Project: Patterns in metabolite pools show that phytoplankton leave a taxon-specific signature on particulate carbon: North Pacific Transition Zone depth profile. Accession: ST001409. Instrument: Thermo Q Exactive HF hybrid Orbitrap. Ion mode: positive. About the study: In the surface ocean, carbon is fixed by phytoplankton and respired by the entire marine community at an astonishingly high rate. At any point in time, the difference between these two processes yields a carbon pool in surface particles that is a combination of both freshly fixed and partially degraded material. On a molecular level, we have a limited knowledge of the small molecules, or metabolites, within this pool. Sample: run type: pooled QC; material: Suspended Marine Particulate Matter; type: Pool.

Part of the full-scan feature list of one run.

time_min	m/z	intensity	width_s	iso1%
7.03	153.074	8.4e4	15	-
7.03	299.161	5.0e4	28	-
7.03	167.118	4.3e4	23	-
7.03	110.080	4.0e4	8	-
7.03	154.061	4.0e4	14	-
7.03	281.888	3.9e4	12	-
7.03	193.144	3.8e4	10	-
7.03	216.124	3.7e4	12	-
7.03	138.091	3.5e4	10	-
7.03	210.076	3.1e4	11	-
7.05	163.087	4.8e4	21	-
7.05	184.108	3.3e4	10	-
7.05	115.095	3.0e4	13	-
7.06	63.058	5.1e4	41	-
7.06	179.054	4.0e4	29	-
7.06	208.108	3.9e4	10	-
7.06	126.055	3.3e4	7	-
7.08	115.087	4.7e4	23	-
7.08	156.113	4.6e4	11	-
7.08	152.118	4.4e4	23	-
7.08	155.093	4.3e4	13	-
7.09	154.072	6.7e4	16	-
7.09	195.113	5.0e4	38	-
7.09	71.061	3.7e4	6	-
7.11	244.111	8.2e4	23	-
7.11	98.097	4.0e4	9	-
7.11	161.096	3.4e4	8	-
7.12	179.118	4.2e4	18	-
7.12	288.144	3.7e4	7	-
7.12	240.171	3.0e4	5	-
7.12	353.353	2.9e4	8	-
7.14	284.295	3.6e4	13	-
7.14	148.039	3.3e4	14	-
7.15	183.113	3.1e4	9	-
7.17	188.128	6.0e4	26	-
7.17	164.093	4.6e4	33	-
7.17	211.299	4.3e4	7	-
7.17	184.108	3.9e4	6	-
7.17	192.088	3.8e4	5	-
7.17	128.107	3.7e4	22	-
